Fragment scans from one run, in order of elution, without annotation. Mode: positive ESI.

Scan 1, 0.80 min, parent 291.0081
87.0444 3
111.0437 2
137.0459 7
140.0681 9
156.9984 47
158.0601 2
159.0279 4
159.0649 3
160.0755 6
164.0928 3
178.9803 100
196.9906 6
207.1135 3
229.0946 8
255.1336 3

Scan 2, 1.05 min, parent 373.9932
220.9627 4
245.9563 13
248.9565 36
256.9850 12
263.9677 8
265.9595 5
271.9968 6
290.9549 3
299.9908 6
318.0015 8
327.9856 8
328.9941 100
333.0044 3
334.0338 3
345.9967 62
352.0454 5
372.0515 4
373.9927 37

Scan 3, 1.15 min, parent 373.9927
98.9847 6
220.9615 4
245.9569 9
248.9569 43
256.9855 15
263.9678 10
265.9596 5
271.9963 8
288.9203 3
299.9905 8
318.0012 9
327.9906 7
328.9943 100
345.9968 63
350.8771 4
352.0478 11
372.0513 5
373.9925 41

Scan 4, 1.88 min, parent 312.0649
89.9642 2
90.9771 2
153.1016 4
158.0600 5
170.9852 3
184.9336 2
186.9798 5
199.0532 3
204.9908 6
213.0329 3
214.1388 3
219.0066 3
227.0475 24
243.0427 28
245.0583 66
261.0529 17
271.0374 26
289.0479 100

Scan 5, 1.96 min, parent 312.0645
159.0223 4
186.9795 7
188.9957 8
204.9907 13
213.0318 3
225.0318 6
227.0481 35
243.0426 34
245.0580 84
261.0524 23
267.1064 4
271.0367 38
289.0173 6
289.0477 100
306.7259 6
306.7659 13
306.7961 6

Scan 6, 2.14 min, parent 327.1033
90.9771 26
98.9846 100
104.9926 3
158.0602 4
174.9920 17
211.9724 3
251.0002 3
259.1149 84
281.0969 22

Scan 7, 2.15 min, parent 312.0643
156.9706 3
158.0603 5
173.0015 2
186.0212 4
200.9959 4
204.9906 4
225.0316 2
227.0473 27
241.0273 10
243.0427 29
245.0582 67
261.0527 15
267.1087 2
271.0370 27
271.0601 2
289.0477 100
312.0603 2

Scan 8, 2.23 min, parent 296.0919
84.9602 100
90.9772 12
102.9705 7
107.0498 9
120.9815 5
164.0938 22
172.0765 10
180.0882 24
190.0869 14
227.0697 9
245.0809 24
263.0914 21
272.8365 7
273.0757 69
273.1035 6
291.0865 41

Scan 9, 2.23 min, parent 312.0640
137.0461 2
156.9699 2
158.0611 2
173.0011 2
184.9639 3
200.9957 7
202.9742 2
225.0324 2
227.0477 25
241.0271 10
243.0427 25
245.0583 63
261.0533 19
271.0373 23
289.0479 100

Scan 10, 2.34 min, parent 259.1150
86.0605 6
113.9641 3
128.9510 7
146.0601 2
146.9614 5
166.9461 2
182.0840 6
188.9855 3
194.9405 8
195.0917 7
211.0865 18
212.9517 4
213.1018 7
217.9556 3
223.0865 2
231.1131 5
241.0975 15
259.1119 100

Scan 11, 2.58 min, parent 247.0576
107.0490 2
113.0723 2
120.0812 3
121.0647 4
124.0871 5
127.0867 4
130.0652 2
144.0805 4
151.0754 5
156.0808 6
170.0802 2
177.9660 2
184.0424 5
202.0527 2
206.1003 5
229.1035 4
229.1326 5
247.0575 100

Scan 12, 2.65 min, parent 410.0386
92.0479 5
175.0477 10
176.1048 21
219.1105 100
306.7480 6
306.7826 7
306.8195 8
306.8512 11
306.9072 6
329.2851 5
382.0438 8

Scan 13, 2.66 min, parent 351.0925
90.9771 78
111.0444 4
130.0652 3
141.1094 2
158.0591 9
198.0378 5
199.0455 20
267.0062 2
283.1050 92
287.0935 3
305.0869 100
328.2729 3

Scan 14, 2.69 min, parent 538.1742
125.1201 15
153.1149 8
154.0741 9
210.0086 7
226.0035 8
250.0396 8
253.0397 8
253.9985 100
268.0507 8
272.0095 19
296.0452 33
297.0531 12
314.0563 8
315.0641 10
342.0511 93
360.0593 12
482.1833 20
510.1758 24

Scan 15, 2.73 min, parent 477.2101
84.9603 3
144.0807 100
171.0915 2
173.1066 2
217.0971 68
271.0971 3
299.0911 10
306.7531 2
317.1016 4
448.9706 2

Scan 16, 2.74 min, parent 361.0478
122.0720 3
151.0979 4
158.0600 4
181.0761 13
199.0865 51
202.0497 11
209.0015 9
227.0100 3
249.0606 3
255.0016 2
293.0945 2
315.0428 5
317.0570 5
333.0530 100
361.0476 20

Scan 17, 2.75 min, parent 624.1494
114.8421 3
129.0312 39
129.0400 5
175.0474 4
176.0556 100
219.1104 9
274.9606 5
275.9804 20
282.0978 12
293.9906 39
321.9861 19
382.0223 25
400.0337 10
428.0282 21
446.0350 3

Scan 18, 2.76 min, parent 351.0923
90.9771 100
158.0600 9
198.0376 3
199.0454 18
283.1050 84
287.0911 2
305.0867 71

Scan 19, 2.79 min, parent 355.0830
90.9771 3
138.0914 4
154.0735 3
169.9901 2
209.0021 2
210.0087 13
226.0032 7
228.0193 6
243.0065 2
252.9904 4
253.9983 100
272.0088 17
296.0452 12
314.0560 13
332.0657 10

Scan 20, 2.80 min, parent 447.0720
90.9771 35
154.0737 19
162.9841 5
178.9789 5
206.9733 19
217.1096 5
220.9342 14
224.9847 14
228.0199 7
253.9981 100
272.0084 47
285.9888 8
306.8562 5
317.0351 6
337.0501 7
360.0400 33
378.0521 9
392.0305 10

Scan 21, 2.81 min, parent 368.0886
158.0602 3
191.0276 4
209.1297 4
243.0069 5
257.0224 8
281.0591 9
283.0740 44
297.0526 13
299.0677 45
301.0844 62
303.0636 3
304.0675 6
306.7262 6
306.7562 6
306.7849 4
317.0798 8
327.0629 100
345.0739 93

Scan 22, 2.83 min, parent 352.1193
84.9602 47
90.9771 7
102.9707 3
136.0621 2
220.1194 10
265.0863 4
283.0966 12
284.1088 6
287.0901 3
288.0936 7
301.1069 48
306.0940 2
311.0908 17
319.1172 16
329.1018 100
347.1119 24
352.1189 4

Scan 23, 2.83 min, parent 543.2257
80.9483 12
82.0278 2
90.9771 100
193.0794 3
249.1210 14
259.1169 3
283.1053 45
317.1091 8

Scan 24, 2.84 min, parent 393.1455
84.9602 32
102.9705 3
214.0950 2
283.0960 3
301.1067 17
311.0905 10
319.1176 9
329.1017 100
347.1122 35
352.1180 3

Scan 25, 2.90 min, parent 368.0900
86.0971 2
185.0005 5
209.1288 3
211.0161 5
240.9902 5
257.0218 7
259.0019 3
281.0575 9
283.0373 3
283.0736 44
297.0533 14
299.0352 4
299.0685 67
301.0843 56
317.0796 9
327.0633 100
345.0738 84
368.0859 4

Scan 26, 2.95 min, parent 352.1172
84.9602 35
102.9706 2
121.0651 3
180.1025 2
232.1191 6
265.0861 5
283.0956 25
288.0947 3
301.1068 66
306.1052 2
306.8145 2
306.8433 3
311.0915 28
319.1172 11
329.1018 100
347.1125 19
352.1200 4

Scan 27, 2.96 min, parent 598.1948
149.0237 11
225.9675 24
241.9987 17
269.9932 98
283.0019 18
288.0042 20
298.0606 8
301.0114 11
326.0553 39
344.0669 40
372.0608 100
373.9729 11
506.1806 17
524.1920 19
542.2043 10
570.0703 8
570.1961 12
576.1500 6

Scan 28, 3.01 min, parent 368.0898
158.0602 6
191.0434 5
225.9973 6
254.0813 8
257.0230 7
260.0762 7
269.9900 5
281.0589 10
283.0733 28
286.0579 8
297.0534 11
299.0681 63
301.0837 29
303.0642 8
304.0660 27
317.0790 9
327.0630 100
345.0731 73

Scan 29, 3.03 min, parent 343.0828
90.9482 4
90.9770 6
130.0653 35
198.9807 3
202.0032 15
212.9592 5
217.9620 12
226.9759 4
227.9827 100
240.9911 4
244.9841 10
245.9933 47
259.0013 3
269.0103 4
302.0181 12
302.0561 10
320.0284 7
320.0662 15

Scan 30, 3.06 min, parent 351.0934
84.9603 10
90.9771 59
158.0601 2
214.0324 6
259.0961 5
283.1050 100
287.0917 18
305.0854 44

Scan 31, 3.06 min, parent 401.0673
179.9869 7
231.0345 6
239.9820 7
240.9908 9
276.0189 6
285.0329 7
286.0396 31
288.0201 13
289.0270 9
304.0148 6
304.0502 14
314.0345 100
316.0140 32
317.0217 7
318.0294 30
332.0461 32
360.0403 77
378.0507 100

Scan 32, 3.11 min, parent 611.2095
90.9771 36
214.0321 3
283.1050 100
305.0868 62
306.8171 2
351.0189 2
351.0931 7

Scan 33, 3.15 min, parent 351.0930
90.9771 58
214.0320 4
283.1051 100
305.0869 45

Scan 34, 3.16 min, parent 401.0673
165.9712 7
179.9866 7
239.9820 6
240.9904 7
276.0184 6
285.0326 6
286.0396 27
288.0190 10
289.0264 9
291.0423 15
304.0148 7
304.0504 13
314.0345 96
316.0138 29
318.0294 31
332.0456 31
360.0402 73
378.0507 100

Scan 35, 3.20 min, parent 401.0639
159.0277 71
179.9863 7
240.9899 8
269.0639 6
273.0307 8
286.0391 21
289.0255 8
291.0424 100
304.0513 7
306.8111 6
314.0343 66
316.0141 22
318.0298 22
319.0370 42
332.0474 27
333.1446 10
360.0402 62
378.0509 82

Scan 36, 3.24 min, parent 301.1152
90.9771 56
179.0924 2
185.0709 5
198.1126 2
211.0865 15
213.0656 2
235.0873 4
239.0814 15
247.0866 5
265.0972 4
280.0968 9
283.1069 100
301.1159 17

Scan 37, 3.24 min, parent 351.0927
90.9771 100
214.0325 2
283.1050 93
305.0869 36

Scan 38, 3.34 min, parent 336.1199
84.9603 56
102.9707 5
107.0494 8
144.0445 5
182.0787 5
214.0861 44
228.1018 8
244.0962 11
267.1017 7
270.1114 6
285.1119 31
288.1230 13
295.1140 17
300.1229 15
303.1227 22
313.1069 100
318.1335 46
331.1174 35

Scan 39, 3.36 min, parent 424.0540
134.0580 4
175.0480 4
176.0555 3
190.1201 7
211.1439 7
212.1474 12
213.1502 12
213.9172 3
214.1516 6
230.0778 4
232.1179 5
233.1259 100
237.9759 3
251.1366 4
306.7917 4
306.8197 3
378.0500 3
396.0578 8

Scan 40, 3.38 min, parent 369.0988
90.9771 6
158.9639 2
210.0086 11
226.0033 9
228.0191 6
252.9907 2
253.9983 100
272.0088 10
282.0661 3
310.0606 2
328.0717 10
346.0824 5

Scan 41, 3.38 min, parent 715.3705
84.9602 15
267.1015 3
285.1122 12
295.0956 10
303.1226 6
313.1068 100
331.1173 33
336.1227 3
505.2328 18
523.2426 2

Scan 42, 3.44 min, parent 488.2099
84.9606 3
90.9769 2
211.1443 15
212.1476 8
232.0643 5
250.0750 77
266.0464 3
267.0508 4
268.0853 38
273.0911 2
278.0698 100
278.1566 3
295.1143 6
295.1507 7
296.0805 19
306.7924 2

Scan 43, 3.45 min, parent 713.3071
100.9240 5
121.0647 5
205.9902 13
219.9818 14
237.9923 9
248.0378 7
263.0233 15
265.0401 10
266.0472 76
281.0342 5
285.0897 13
293.0332 11
294.0420 100
311.0710 10
329.0787 20
471.1483 6
493.2086 9
665.2484 5

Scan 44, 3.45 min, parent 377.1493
84.9602 28
102.9705 3
267.1015 4
285.1120 16
295.0958 10
303.1224 8
313.1068 100
331.1173 28
336.1235 4

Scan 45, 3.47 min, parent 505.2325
84.9602 33
130.8856 2
167.0814 3
172.1863 2
266.0464 12
267.0511 10
267.1013 5
269.2200 2
285.1120 21
294.0416 6
295.0442 5
295.0955 10
303.1221 11
313.1067 100
316.1852 2
331.1170 28
336.1236 3
505.2309 3

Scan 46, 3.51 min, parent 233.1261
85.0656 56
95.0856 43
108.8717 34
121.0650 69
121.1022 59
146.0599 37
160.0757 36
174.0552 88
180.1109 83
187.0870 51
192.1002 49
198.1209 38
203.1209 37
215.0852 100
215.1174 75
215.1541 97

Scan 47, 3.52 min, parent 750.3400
124.0758 10
154.0736 22
227.9991 5
253.9984 24
259.0172 6
282.0662 6
302.0717 5
303.0801 11
330.0667 16
348.0777 30
352.1315 6
354.1277 10
396.1253 10
431.1360 6
449.1478 11
474.1922 7
512.2092 100
540.2034 7

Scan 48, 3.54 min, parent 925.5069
84.9603 9
267.1040 2
285.1127 11
295.0956 11
303.1237 4
313.1069 100
331.1175 38
336.1236 4
505.2330 41
523.2441 4

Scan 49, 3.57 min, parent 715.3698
84.9602 13
226.9520 2
267.1013 3
285.1123 14
295.0962 8
303.1218 7
313.1068 100
331.1176 29
331.1557 2
336.1228 4
505.2339 17

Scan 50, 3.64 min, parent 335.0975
90.9771 42
198.0377 4
267.1103 100
289.0921 43

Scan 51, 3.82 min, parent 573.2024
283.0742 8
301.0856 100
319.0961 40
324.1017 4
329.0806 65
347.0911 16
370.1074 2
527.1956 4

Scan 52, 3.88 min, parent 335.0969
90.9771 91
158.0598 2
198.0369 3
267.1102 100
272.1268 6
289.0920 39

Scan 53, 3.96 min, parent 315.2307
78.0826 65
83.0499 3
92.0500 7
114.0917 4
121.0650 4
130.0653 4
149.0708 8
156.1746 2
165.0905 3
169.0879 3
169.1243 8
191.0815 95
197.1194 4
228.1613 100
252.1312 4
268.9118 3
270.1427 5
270.1714 42

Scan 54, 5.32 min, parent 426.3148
87.0445 100
205.1433 31
213.1636 3
267.0674 2
337.2522 3
355.2628 40
373.2733 12

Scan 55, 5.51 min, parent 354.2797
95.0860 11
100.0761 27
107.0857 12
132.1019 24
159.1165 16
185.1324 12
199.1478 20
209.1324 27
211.1483 11
213.1640 23
225.1634 12
227.1431 20
227.1786 17
273.1852 10
291.1940 10
319.2420 52
337.2522 84
354.2816 100

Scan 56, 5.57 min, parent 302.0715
120.0810 6
204.9946 2
223.0051 39
237.9076 4
238.0287 6
241.0156 14
242.2480 3
246.0211 100
252.0078 6
256.0388 14
261.0445 97
261.1220 10
264.0318 5
279.0550 53
287.0472 2
302.0713 11

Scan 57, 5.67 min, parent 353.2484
95.0860 17
143.0856 35
145.1012 22
157.1013 18
176.1069 28
183.1169 19
209.1324 27
225.1636 31
227.1429 19
235.1480 97
245.1533 38
249.1635 15
253.1584 81
271.1690 100
285.1850 27
297.1848 46
317.2261 64
335.2370 89

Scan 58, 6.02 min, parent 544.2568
130.0651 7
298.1331 6
378.1629 3
382.1579 6
390.1655 7
396.1746 4
404.1442 4
406.1596 9
408.1744 39
411.1606 6
422.1517 6
424.1693 14
426.1849 100
440.1647 11
444.1963 30
462.2064 31
476.1878 4
508.3692 6

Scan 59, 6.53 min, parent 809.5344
110.0607 7
314.0358 3
385.2058 4
415.2817 48
415.3366 3
416.2849 68
417.2879 38
423.3150 4
485.3185 6
508.2645 3
549.3928 3
550.3795 14
567.4020 13
621.4211 8
649.4136 7
764.0035 3
791.5256 5
809.5327 100

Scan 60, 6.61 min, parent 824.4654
93.0929 41
166.1749 47
201.0318 84
300.1869 50
596.3580 54
678.3613 100
726.3490 48

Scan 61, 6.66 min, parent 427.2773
114.0917 3
115.0756 11
138.1277 4
182.1171 3
193.1338 2
223.1441 14
242.1385 8
265.1915 3
293.1855 15
295.2016 40
325.2119 100
355.2229 7
395.2542 13
427.2828 15

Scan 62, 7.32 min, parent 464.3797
85.1017 12
141.1273 3
149.0233 100
167.0339 16

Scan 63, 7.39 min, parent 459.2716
81.0704 1
95.0860 1
105.0703 1
109.1017 1
121.0650 12
138.0913 1
177.1271 2
180.1020 3
239.1429 1
295.2063 2
400.3217 3
402.2025 1
403.2094 2
403.2627 1
429.2290 1
442.3307 3
444.2532 28
459.2756 100

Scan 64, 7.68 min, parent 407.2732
100.0761 12
153.1019 4
156.1383 100
366.2911 2
407.2725 23

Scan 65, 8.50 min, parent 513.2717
80.9484 100
89.0602 8
101.0250 3
101.1218 3
139.0372 3
142.1394 3
306.6796 4
306.7149 4
306.7451 6
306.7731 6
324.8627 3
455.3125 66

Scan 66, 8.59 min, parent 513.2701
80.9484 100
306.7065 3
306.7373 8
306.7657 8
306.7939 4
431.4945 3
455.3128 81

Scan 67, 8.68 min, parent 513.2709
80.9484 100
109.8869 5
306.7310 8
306.7614 10
306.7901 10
311.2927 6
455.3124 81

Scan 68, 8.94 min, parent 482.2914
90.9770 3
126.0222 14
133.1014 3
135.1167 4
161.1324 4
208.0633 4
211.1479 3
215.1793 4
229.1943 3
243.2110 3
306.7501 4
306.7791 4
306.8080 3
315.1567 5
321.2576 7
339.2686 11
441.2972 100
464.2828 38

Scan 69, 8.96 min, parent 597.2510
89.0601 7
255.9785 13
309.1143 7
335.1306 5
337.1462 7
391.7206 5
432.4731 5
492.2036 6
516.1716 13
518.1860 46
520.2020 98
538.2125 76
556.2234 87
574.2344 100
579.2352 10
597.2465 17

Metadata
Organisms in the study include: Streptomyces, Micromonospora, Actinomadura, Verrucosispora
MS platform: Q Exactive
This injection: time: 7 days; strain: PTE-039; material: bacterial culture crude extract; extract: ethyl acetate; medium: medium A1; method: Q Exactive, C18, positive mode
Title: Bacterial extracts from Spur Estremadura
